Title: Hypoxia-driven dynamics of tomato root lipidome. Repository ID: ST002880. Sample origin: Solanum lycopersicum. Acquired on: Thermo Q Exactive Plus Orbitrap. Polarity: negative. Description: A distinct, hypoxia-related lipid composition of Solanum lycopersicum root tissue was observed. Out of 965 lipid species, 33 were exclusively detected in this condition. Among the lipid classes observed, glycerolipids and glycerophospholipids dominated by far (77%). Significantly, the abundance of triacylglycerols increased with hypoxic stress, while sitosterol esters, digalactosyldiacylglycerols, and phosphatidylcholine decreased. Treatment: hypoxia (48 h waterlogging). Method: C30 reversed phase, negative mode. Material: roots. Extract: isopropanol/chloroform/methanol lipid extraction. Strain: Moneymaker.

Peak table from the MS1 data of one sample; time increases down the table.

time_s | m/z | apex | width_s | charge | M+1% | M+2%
663 | 115.9150 | 1.2e5 | 10 | - | - | -
663 | 793.5111 | 7.4e4 | 13 | - | - | -
665 | 158.9690 | 1.2e5 | 18 | - | - | -
666 | 100.9245 | 4.8e5 | 18 | - | - | -
666 | 684.4611 | 3.5e5 | 16 | 1 | 39 | 10
666 | 744.5274 | 1.9e5 | 18 | 1 | 56 | 19
666 | 456.2188 | 1.7e5 | 10 | 1 | 27 | -
666 | 158.9814 | 1.4e5 | 56 | - | - | -
666 | 159.0387 | 1.2e5 | 24 | - | - | -
666 | 667.4351 | 1.1e5 | 15 | 1 | 31 | -
666 | 411.2211 | 1.1e5 | 11 | 1 | 26 | -
666 | 564.4035 | 1.0e5 | 16 | 1 | 43 | -
666 | 696.4621 | 9.2e4 | 19 | - | - | -
666 | 640.4253 | 7.3e4 | 13 | 1 | 64 | -
666 | 158.9834 | 6.4e4 | 55 | - | - | -
666 | 242.9057 | 5.8e4 | 50 | - | - | -
668 | 815.4989 | 4.5e5 | 17 | 1 | 45 | 18
668 | 841.5137 | 2.4e5 | 17 | 1 | 52 | -
668 | 160.9174 | 2.2e5 | 56 | - | - | -
668 | 526.4480 | 1.6e5 | 13 | 1 | 43 | -
668 | 794.4965 | 1.1e5 | 8 | 1 | 44 | -
668 | 594.4352 | 6.6e4 | 8 | - | - | -
668 | 202.8568 | 5.6e4 | 48 | - | - | -
668 | 246.8237 | 5.3e4 | 11 | - | - | -
669 | 920.5956 | 4.5e5 | 18 | 1 | 61 | 18
669 | 784.5137 | 1.8e5 | 15 | 1 | 50 | -
669 | 112.9887 | 1.4e5 | 21 | - | - | -
669 | 112.9809 | 1.3e5 | 16 | - | - | -
669 | 115.8800 | 7.7e4 | 11 | - | - | -
669 | 725.5214 | 5.8e4 | 15 | - | - | -
671 | 819.5027 | 2.4e5 | 8 | 1 | 50 | -
671 | 776.5536 | 2.3e5 | 19 | 1 | 57 | -
671 | 623.4534 | 6.8e4 | 14 | - | - | -
671 | 726.5084 | 5.8e4 | 15 | - | - | -
673 | 113.0233 | 1.9e5 | 14 | - | - | -
675 | 711.4804 | 1.0e5 | 26 | 1 | 30 | -
675 | 973.4746 | 9.5e4 | 17 | - | - | -
679 | 888.5175 | 1.1e5 | 12 | 1 | 35 | -
680 | 974.4749 | 6.9e4 | 18 | - | - | -
680 | 972.4773 | 5.5e4 | 17 | - | - | -
